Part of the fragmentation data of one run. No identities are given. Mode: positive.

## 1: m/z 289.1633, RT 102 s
74.0299:4 84.0506:23 86.0668:15 110.0453:5 120.0549:8 124.0138:7 124.0863:4 142.0990:64 143.0999:9 144.0787:100 145.0821:8 168.0589:4 170.0759:10 188.0495:4

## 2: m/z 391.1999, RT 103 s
86.0667:13 116.0442:9 120.0547:10 128.0827:7 150.0688:9 164.0861:18 212.1102:21 216.1065:9 230.1227:100 231.1272:11 248.1323:7 307.1539:36 309.1675:12 355.1793:26

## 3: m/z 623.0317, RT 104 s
125.9661:6 331.9446:8 351.9507:6 393.9632:15 413.9696:10 415.9672:10 455.9834:13 457.9802:4 475.9901:15 477.9842:30 540.0038:78 541.0059:6 558.0143:24 623.0316:100

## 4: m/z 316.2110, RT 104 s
70.0332:10 72.0500:10 84.0141:7 86.0669:100 87.0710:7 110.0430:10 116.0444:15 128.0829:10 159.0925:16 171.1292:9 173.1075:36 197.0712:7 199.1622:24 216.1080:8

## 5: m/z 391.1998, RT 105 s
86.0674:11 116.0433:9 120.0559:13 128.0827:7 150.0691:7 164.0855:13 212.1104:17 216.1068:7 229.1371:8 230.1223:100 231.1246:14 307.1540:34 309.1679:8 355.1786:23

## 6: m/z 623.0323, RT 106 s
331.9442:5 351.9496:7 393.9640:14 413.9708:12 415.9654:13 455.9805:12 457.9760:5 475.9884:19 477.9857:30 478.9864:5 540.0038:77 541.0083:10 558.0145:27 623.0325:100

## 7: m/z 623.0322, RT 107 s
331.9444:7 351.9502:6 393.9634:17 413.9709:9 415.9653:9 455.9812:13 475.9894:17 477.9838:26 478.9842:4 540.0041:81 541.0067:10 558.0130:26 623.0315:100

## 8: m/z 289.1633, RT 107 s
72.0492:7 84.0507:27 86.0664:15 100.0484:6 120.0561:14 124.0148:9 129.0781:8 142.0993:46 143.1012:8 144.0586:10 144.0787:100 145.0819:8 157.1120:5 170.0768:7

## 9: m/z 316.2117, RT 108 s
70.0341:21 72.0487:25 84.0501:23 86.0671:99 110.0434:18 114.0671:17 116.0456:38 129.0781:18 142.0279:22 159.0907:27 171.1279:28 173.1084:100 197.0738:16 242.0733:17

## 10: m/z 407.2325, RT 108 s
86.0668:19 156.0576:13 164.0857:51 168.0801:11 194.0986:12 196.1151:20 210.0949:11 212.1114:50 230.1226:100 231.1257:12 323.1855:78 324.1890:14 353.1976:16 371.2096:30

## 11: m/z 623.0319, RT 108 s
287.9368:5 289.9304:6 331.9444:7 393.9638:14 413.9688:13 415.9673:11 455.9839:15 457.9743:5 475.9890:19 477.9850:31 540.0031:91 541.0037:9 558.0149:27 623.0314:100

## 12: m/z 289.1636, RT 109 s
82.0357:4 84.0508:27 86.0307:5 86.0670:14 103.0266:4 120.0548:10 124.0144:7 129.0776:5 142.0996:35 143.0998:4 144.0789:100 145.0815:8 156.0562:5 170.0741:7

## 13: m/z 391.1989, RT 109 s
86.0665:14 116.0442:13 120.0557:25 129.0777:11 150.0676:8 164.0849:10 170.0386:6 194.1014:7 212.1111:20 230.1222:100 231.1261:15 307.1534:38 309.1700:8 355.1766:29

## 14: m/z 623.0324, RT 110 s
331.9446:10 351.9526:7 353.9468:5 393.9633:19 413.9704:13 415.9651:14 455.9838:20 457.9832:5 475.9893:20 477.9856:38 540.0043:92 541.0051:9 558.0153:29 623.0303:100

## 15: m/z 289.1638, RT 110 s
84.0511:23 86.0669:12 104.0426:6 120.0555:10 124.0121:6 129.0777:6 130.0616:6 142.0992:35 143.0979:6 144.0789:100 145.0826:6 157.1111:5 170.0763:10 171.0549:7

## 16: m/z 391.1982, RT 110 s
84.0142:8 86.0669:14 116.0442:12 120.0547:27 129.0775:8 159.0676:9 164.0854:15 212.1107:19 229.1363:7 230.1221:100 307.1535:33 309.1708:9 355.1770:25 373.1843:7

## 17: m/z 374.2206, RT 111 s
70.0329:13 84.0157:10 84.0503:36 86.0668:100 110.0458:11 116.0449:15 129.0773:43 132.0782:14 136.0520:11 144.0427:14 148.0363:17 173.1078:11 199.1616:26 261.1287:14

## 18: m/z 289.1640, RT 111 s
84.0509:32 86.0666:21 103.0266:4 104.0424:5 120.0559:8 124.0138:5 130.0610:5 142.0994:32 143.0966:5 144.0562:5 144.0786:100 145.0813:8 170.0747:7 171.0567:4

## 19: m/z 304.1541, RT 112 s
72.0497:12 86.0666:24 130.0403:8 132.0557:5 144.0570:7 144.0790:6 146.0372:30 157.1121:12 159.0695:11 177.0672:9 188.0512:100 189.0551:9 205.0793:10 288.1462:15

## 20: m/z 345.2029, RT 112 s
86.0671:100 110.0450:21 116.0445:42 127.0618:43 129.0772:25 132.0765:22 141.0796:52 155.0956:32 156.0816:24 169.0773:26 186.1022:40 187.0889:37 200.1206:40 201.1056:46

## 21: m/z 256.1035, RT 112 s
96.0175:13 107.0570:9 110.0429:12 124.0142:100 125.0170:9 126.0292:14 136.0175:10 139.0239:8 171.0430:11 182.0243:24 194.0274:10 206.0305:9 238.0916:13 254.1009:19

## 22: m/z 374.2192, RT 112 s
84.0147:17 84.0518:38 86.0665:100 110.0430:19 116.0441:21 127.0591:17 129.0776:79 130.0273:18 136.0519:37 155.0584:21 156.0535:17 169.1133:19 199.1631:46 261.1292:33

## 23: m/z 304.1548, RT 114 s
72.0482:8 86.0666:37 143.0942:8 144.0582:8 146.0371:36 157.1120:11 158.0955:10 159.0693:10 173.1077:8 177.0661:9 188.0515:100 189.0538:8 205.0796:13 288.1480:18

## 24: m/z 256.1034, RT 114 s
84.9305:8 110.0437:10 124.0138:100 125.0175:9 126.0311:10 140.0099:8 154.0265:12 176.0160:9 177.0341:11 179.0148:8 182.0255:27 188.0138:8 238.0905:18 254.1018:19

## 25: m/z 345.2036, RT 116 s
86.0672:100 116.0445:33 124.0153:18 127.0619:24 129.0766:20 132.0788:18 141.0790:53 155.0957:25 169.0764:32 183.0947:17 186.1036:31 187.0881:29 200.1223:22 201.1052:34

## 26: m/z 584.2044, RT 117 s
86.0671:15 147.0355:25 149.0531:17 177.0119:19 197.1104:15 231.0276:39 245.1706:17 296.0603:18 325.0899:100 326.0934:17 379.1021:13 437.1455:17 454.1402:22 566.1982:19

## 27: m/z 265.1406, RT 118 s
70.0336:8 72.0489:28 84.0520:4 84.9993:2 91.0248:3 103.0268:13 105.0095:3 116.0449:12 120.0551:100 121.0589:8 122.0482:2 136.0383:5 161.0375:3 166.0654:9

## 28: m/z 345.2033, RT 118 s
72.0489:16 86.0668:100 116.0443:19 127.0614:28 129.0773:17 132.0766:17 141.0775:33 152.0480:14 155.0961:28 169.0767:30 186.1041:57 187.0895:18 200.1194:22 201.1053:29

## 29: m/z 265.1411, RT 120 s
70.0332:3 72.0496:32 73.0527:3 84.9991:3 93.0409:2 103.0272:8 104.0263:3 110.0458:3 116.0445:9 120.0552:100 121.0583:8 136.0379:4 149.0388:2 166.0652:11

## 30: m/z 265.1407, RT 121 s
70.0329:4 72.0490:34 84.9991:2 93.0408:2 103.0271:11 104.0256:3 107.0222:2 110.0441:3 116.0443:12 120.0551:100 121.0592:7 131.0242:3 136.0390:3 166.0648:8

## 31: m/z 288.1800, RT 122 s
84.0506:16 86.0668:75 110.0697:19 116.0441:22 128.0820:100 129.0806:27 130.0641:12 142.0995:55 143.0962:27 157.1113:14 170.0745:13 180.1199:13 268.1426:25 286.1525:36

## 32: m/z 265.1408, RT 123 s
70.0334:4 72.0491:25 73.0515:2 84.9997:3 86.0675:2 93.0428:2 103.0265:12 104.0265:5 110.0446:2 116.0447:14 120.0551:100 121.0583:5 129.0767:3 166.0650:11

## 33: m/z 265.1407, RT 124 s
70.0333:6 72.0491:28 84.0499:2 84.9979:3 103.0268:9 104.0270:4 110.0440:3 116.0443:12 120.0551:100 121.0593:7 131.0262:2 135.0672:2 136.0376:2 166.0652:10

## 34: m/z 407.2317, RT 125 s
86.0672:15 164.0852:47 194.0981:17 196.1147:23 210.0957:15 212.1106:37 230.1225:100 231.1254:15 245.1690:11 277.1796:11 323.1855:96 324.1881:19 353.1974:17 371.2088:31

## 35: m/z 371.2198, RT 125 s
70.0332:40 86.0669:68 110.0442:31 116.0459:59 127.0611:67 129.0772:95 144.0441:36 155.0581:40 157.1120:73 158.0961:28 178.0517:100 197.1094:27 201.1047:79 238.0774:41

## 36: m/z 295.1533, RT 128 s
86.0671:2 91.0251:17 107.0221:1 109.0383:1 110.0449:1 118.0393:2 119.0231:19 120.0274:2 120.0548:2 121.0382:1 136.0518:100 137.0553:8

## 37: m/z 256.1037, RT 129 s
96.0162:7 110.0441:8 124.0141:100 126.0295:11 136.0160:10 138.0319:6 154.0267:12 164.0134:11 182.0247:61 194.0251:7 206.0297:6 209.1023:6 238.0909:33 254.1027:20

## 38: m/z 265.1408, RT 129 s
70.0336:4 72.0491:31 73.0523:1 84.9988:2 93.0408:1 103.0267:8 104.0293:1 107.0230:1 116.0444:10 120.0551:100 121.0586:7 131.0249:2 149.0376:1 166.0650:10

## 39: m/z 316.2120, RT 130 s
72.0491:71 84.0505:12 86.0667:100 110.0443:12 116.0458:18 118.0612:10 128.0831:10 129.0787:15 159.0907:54 171.1290:67 173.1085:62 187.1262:12 199.1623:21 205.0994:11

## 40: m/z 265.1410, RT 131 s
70.0332:4 72.0493:29 73.0520:2 84.9990:2 93.0413:1 103.0268:9 107.0222:1 110.0438:1 116.0448:11 120.0552:100 121.0588:7 131.0253:1 149.0372:1 166.0653:9

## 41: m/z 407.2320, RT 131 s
86.0667:15 164.0857:51 168.0811:11 194.0982:10 196.1143:25 210.0945:14 212.1106:38 230.1226:86 231.1259:12 277.1781:14 323.1859:100 324.1893:19 353.1973:17 371.2088:32

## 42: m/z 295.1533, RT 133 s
84.0500:2 86.0668:3 91.0253:15 92.0282:1 110.0440:2 118.0379:2 119.0235:19 120.0551:6 129.0778:4 132.0535:1 136.0518:100 137.0550:7 189.0363:2 279.0838:2

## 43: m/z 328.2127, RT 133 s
70.0332:19 72.0499:16 86.0668:100 110.0449:18 116.0445:86 120.0545:34 124.0140:19 129.0787:18 136.0517:44 183.1302:12 185.1451:61 187.1253:10 213.1417:9 215.1221:10

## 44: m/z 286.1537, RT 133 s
72.0490:19 86.0668:34 116.0444:26 128.0824:18 129.0774:52 154.1001:17 166.1021:18 180.1184:30 220.1165:31 238.0706:59 240.1439:23 250.1287:17 268.1407:63 286.1519:100

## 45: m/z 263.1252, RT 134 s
70.0333:6 72.0494:2 84.9986:3 86.0673:3 91.0255:1 93.0402:2 103.0266:12 105.0156:1 116.0444:22 120.0551:100 121.0584:7

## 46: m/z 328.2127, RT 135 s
70.0333:22 72.0496:16 86.0669:100 91.0247:11 110.0438:22 116.0448:93 120.0551:47 124.0146:20 129.0772:13 136.0511:56 173.1089:14 183.1301:11 185.1450:79 215.1224:11

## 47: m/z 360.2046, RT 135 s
72.0493:25 84.0141:32 86.0669:68 102.0274:32 116.0447:29 132.0775:25 138.0678:20 156.0795:23 158.0953:32 182.1086:36 183.0931:100 197.1092:26 201.1049:57 215.1220:29

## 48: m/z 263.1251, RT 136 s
70.0333:6 86.0661:2 93.0414:2 103.0267:11 104.0291:1 110.0435:2 116.0446:26 120.0551:100 121.0583:8

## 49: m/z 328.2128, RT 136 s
70.0336:22 72.0497:22 86.0669:89 91.0250:21 110.0443:20 116.0447:77 119.0238:16 120.0553:100 124.0148:37 136.0520:76 142.0261:13 173.1081:14 183.1297:15 185.1450:52

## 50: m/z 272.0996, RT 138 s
103.0270:8 112.0140:13 124.0145:11 126.0286:11 138.0332:9 140.0113:100 141.0162:10 142.0271:17 170.0383:35 180.0079:12 198.0210:67 199.0244:8 208.0793:9 254.0875:36

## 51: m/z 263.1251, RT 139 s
70.0334:5 84.0513:1 91.0244:2 93.0413:2 103.0270:14 104.0306:1 110.0434:1 116.0447:26 120.0552:100 121.0582:7 129.0774:1

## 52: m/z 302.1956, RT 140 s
72.0494:48 86.0670:46 110.0439:12 129.0777:15 132.0565:18 132.0770:17 143.0945:100 144.0576:13 146.0362:32 157.1118:18 159.0704:31 188.0515:85 204.0477:15 286.1315:31

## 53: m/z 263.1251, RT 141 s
70.0334:5 84.0521:1 93.0414:2 103.0271:11 104.0285:1 110.0448:2 116.0445:24 117.0475:1 120.0552:100 121.0585:7 263.1257:1

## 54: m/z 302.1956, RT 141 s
72.0492:52 84.0501:11 86.0670:48 129.0785:13 132.0559:14 132.0772:16 143.0948:100 144.0586:18 144.0790:13 146.0369:40 157.1109:14 159.0694:30 188.0515:96 286.1316:12

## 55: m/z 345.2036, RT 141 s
86.0670:67 127.0615:41 129.0772:20 141.0789:32 142.0636:42 152.0486:27 169.0762:21 173.0712:18 183.0941:20 186.1055:19 187.0883:100 198.0571:26 201.1045:26 215.0860:21

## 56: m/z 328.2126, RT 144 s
70.0333:31 72.0491:30 86.0670:100 110.0445:19 116.0447:76 120.0551:16 129.0771:15 136.0517:56 142.0260:11 169.1125:36 183.1311:12 185.1448:67 215.1207:11 229.1380:13

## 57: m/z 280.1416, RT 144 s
70.0330:8 84.0510:15 84.9985:100 86.0020:5 86.0672:10 91.0256:27 103.0267:7 110.0449:13 120.0554:20 129.0778:9 144.0784:16 145.0780:4 221.0630:6 280.1411:20

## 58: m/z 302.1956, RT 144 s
72.0490:19 86.0668:67 132.0562:16 132.0778:11 143.0940:19 144.0571:21 144.0780:13 146.0371:35 157.1110:37 159.0700:43 170.0389:12 188.0513:100 189.1037:11 288.1479:19

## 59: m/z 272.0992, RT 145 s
110.0443:12 124.0139:14 126.0300:16 140.0108:57 141.0170:9 142.0261:14 152.0126:17 154.0278:11 170.0240:18 180.0094:16 198.0212:100 212.0734:12 226.0909:12 254.0877:34

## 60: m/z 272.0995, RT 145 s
110.0439:7 112.0126:8 124.0145:10 126.0308:17 140.0108:61 142.0261:12 152.0121:12 154.0278:9 170.0246:17 180.0095:14 198.0214:100 212.0742:13 226.0911:12 254.0875:31

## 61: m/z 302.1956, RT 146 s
72.0494:16 86.0667:35 110.0443:9 129.0779:11 132.0564:17 132.0777:11 143.0950:9 144.0571:17 146.0374:40 157.1125:12 159.0699:29 170.0392:11 188.0515:100 288.1478:13

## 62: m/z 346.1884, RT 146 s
72.0499:13 86.0670:30 120.0552:12 127.0618:22 129.0780:10 141.0793:15 142.0627:38 152.0482:7 166.0655:11 169.0765:16 187.0882:100 188.0912:8 201.1059:14 212.0740:10

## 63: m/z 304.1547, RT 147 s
72.0493:16 86.0671:12 130.0411:6 132.0565:13 132.0771:6 144.0575:14 146.0368:37 146.0946:5 159.0699:30 170.0392:7 188.0514:100 189.0544:10 205.0787:10 288.1468:5

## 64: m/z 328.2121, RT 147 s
70.0332:47 72.0496:23 86.0669:79 110.0439:21 119.0231:21 129.0780:52 136.0520:100 142.0268:23 164.0716:30 169.1125:46 183.1286:25 185.1451:23 215.1219:60 229.1384:38

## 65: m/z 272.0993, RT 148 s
86.0670:22 110.0443:31 112.0121:12 124.0131:13 126.0303:20 140.0107:100 142.0251:13 152.0111:17 154.0282:17 170.0242:16 180.0085:18 198.0217:86 212.0744:12 254.0861:33

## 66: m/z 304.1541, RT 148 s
72.0493:12 86.0667:9 118.0394:5 130.0407:11 132.0565:21 143.0949:5 144.0577:22 146.0372:45 159.0701:48 170.0388:12 188.0514:100 189.0549:11 205.0792:10 288.0742:5

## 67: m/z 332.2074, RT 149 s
72.0494:32 86.0671:100 120.0558:33 128.0820:14 129.0780:12 132.0782:14 136.0523:26 137.0554:13 173.1079:26 185.1462:44 187.1243:25 205.0648:15 219.1169:18 233.1330:21

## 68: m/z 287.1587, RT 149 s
70.0336:67 85.0349:23 86.0667:23 103.0264:42 112.0605:30 115.0611:27 116.0444:63 124.0143:26 158.0699:48 175.0990:62 184.1127:28 228.1062:63 268.1417:29 287.1588:100

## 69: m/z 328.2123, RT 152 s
70.0333:60 72.0496:20 84.0512:15 86.0667:89 110.0449:14 119.0238:17 120.0558:12 129.0774:20 136.0524:69 142.0266:16 169.1127:100 185.1454:39 197.1095:12 215.1220:35

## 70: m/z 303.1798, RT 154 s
98.0684:14 103.0276:12 130.0403:20 132.0568:39 140.0115:13 142.0994:15 143.0947:15 144.0788:27 158.0958:54 159.0703:100 160.0729:13 170.0402:20 242.0661:15 288.0754:12

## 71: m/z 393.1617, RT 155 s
84.0148:32 86.0674:11 88.0098:9 110.0440:9 116.0437:9 120.0552:28 120.9702:11 130.0255:100 137.9980:15 154.0284:17 183.0926:9 201.1047:9 217.0655:29 236.1341:10

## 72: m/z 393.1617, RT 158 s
84.0149:28 88.0100:7 120.0551:10 120.9702:9 130.0254:100 136.0476:8 137.9979:15 154.0277:17 171.0557:6 199.0533:7 200.0374:9 217.0650:26 262.1529:31 267.0508:6

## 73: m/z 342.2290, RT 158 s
70.0332:10 84.0514:7 86.0668:100 110.0448:14 116.0445:85 120.0555:8 129.0775:14 140.0110:7 142.0268:11 154.1005:15 156.0557:5 187.1250:12 199.1621:54 229.1391:8

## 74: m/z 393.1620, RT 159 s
84.0147:32 88.0102:7 120.0554:9 120.9702:9 130.0253:100 131.0290:6 136.0479:9 137.9983:15 154.0280:16 159.0628:7 171.0560:7 200.0376:9 217.0650:27 262.1524:35

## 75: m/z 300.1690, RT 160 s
84.0510:17 142.0994:21 144.0789:66 148.0532:14 194.0628:31 204.1207:23 212.0742:58 220.1164:18 222.1324:25 232.1166:12 240.1444:36 250.1293:44 268.1407:100 269.1442:14

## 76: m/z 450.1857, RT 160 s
99.0274:33 127.0254:10 130.0253:45 145.0377:100 153.0435:20 177.0126:42 177.9972:12 181.0415:16 195.0248:12 199.0531:40 220.1209:6 256.0783:11 274.0894:7 288.0529:7

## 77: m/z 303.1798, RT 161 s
84.0511:24 86.0670:11 142.0994:9 143.0960:7 144.0788:100 145.0821:6 195.0657:4 212.0742:5 213.0779:6 223.1358:4 241.1468:4 251.1327:6 269.1441:12 286.2047:5

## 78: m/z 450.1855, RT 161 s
99.0275:35 120.0555:9 127.0254:11 130.0253:62 145.0378:100 153.0440:20 177.0128:61 177.9972:16 181.0414:17 195.0250:18 199.0530:43 256.0786:11 274.0904:8 288.0531:9

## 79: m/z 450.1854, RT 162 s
84.0144:8 99.0275:40 120.0552:9 127.0252:11 130.0255:65 145.0378:100 153.0439:23 177.0126:62 177.9971:18 181.0409:17 195.0246:17 199.0533:43 256.0781:9 288.0531:9

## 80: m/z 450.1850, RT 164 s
84.0146:10 99.0275:43 120.0552:17 127.0254:12 130.0254:84 131.0238:11 145.0378:100 153.0435:25 177.0128:79 177.9970:20 181.0409:19 195.0243:23 199.0533:44 288.0529:13

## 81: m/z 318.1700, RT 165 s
86.0670:58 130.0412:4 132.0568:4 132.0777:11 144.0579:14 146.0370:36 157.1115:22 159.0690:13 170.0397:5 172.1127:8 188.0514:100 189.0551:8 203.1200:5 205.0793:10

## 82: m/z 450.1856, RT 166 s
99.0275:44 120.0551:16 127.0256:12 130.0253:89 131.0229:11 145.0377:100 153.0434:27 177.0127:92 177.9971:25 181.0407:17 195.0246:24 199.0531:46 288.0527:12 306.0645:11

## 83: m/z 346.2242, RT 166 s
74.0288:13 86.0668:100 120.0560:7 132.0777:28 142.0993:29 152.0852:12 169.1122:10 185.1448:15 187.1249:66 188.1277:9 197.1102:11 215.1216:20 233.1335:45 288.1143:7

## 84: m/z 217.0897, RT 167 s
69.0008:4 83.0191:50 99.0166:12 101.0323:21 105.0439:3 111.0174:85 113.0334:24 117.0436:5 127.0503:19 137.0368:5 155.0482:100 156.0517:6 173.0613:45 217.0869:8

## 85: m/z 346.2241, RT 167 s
72.0493:7 74.0290:8 86.0670:100 125.0830:6 132.0781:19 142.0994:22 152.0849:11 169.1134:8 185.1453:23 187.1251:39 197.1097:9 199.1620:11 215.1218:12 233.1338:25

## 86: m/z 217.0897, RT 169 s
83.0193:35 87.0152:3 99.0164:12 101.0325:25 111.0175:71 112.0211:5 113.0329:20 127.0508:21 129.0294:4 137.0350:5 155.0483:100 156.0513:6 173.0604:39 217.0902:9

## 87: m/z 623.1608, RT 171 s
86.0679:6 120.0557:9 129.0779:5 185.1459:6 201.1055:6 213.1418:5 311.0441:100 312.0475:21 393.9640:6 455.9844:6 475.9886:6 477.9863:11 540.0037:29 558.0155:8

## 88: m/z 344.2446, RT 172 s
70.0335:3 72.0493:26 86.0669:100 87.0706:6 129.0782:3 132.0773:8 183.0930:3 183.1303:5 185.1454:52 186.1484:5 199.1623:9 213.1432:6 231.1542:12 245.1701:6

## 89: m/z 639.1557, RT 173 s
86.0667:5 120.0549:4 129.0772:5 185.1459:3 197.1104:3 201.1054:5 215.1200:4 226.1012:3 271.0461:3 274.0955:4 327.0399:100 328.0439:20 345.0507:10 637.3180:4

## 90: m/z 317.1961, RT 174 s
86.0672:5 90.0262:4 98.0686:17 102.0273:5 132.0566:4 142.0996:4 143.0948:4 144.0575:3 146.0945:5 158.0958:100 159.0700:9 159.0990:7 160.0395:4 178.0511:17

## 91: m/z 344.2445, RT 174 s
72.0493:28 86.0669:100 87.0704:7 110.0438:7 120.0555:7 124.0139:6 132.0783:11 141.1045:8 173.1080:22 185.1453:87 186.1500:6 199.1620:7 213.1445:8 231.1548:13

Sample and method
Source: Cortinarius bolderensis
Mass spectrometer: impact HD
Extract: methanol
Material: mushroom fruiting body tissue
Setting: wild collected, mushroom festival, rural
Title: Mount Pisgah Mushrooms 2019 Samples
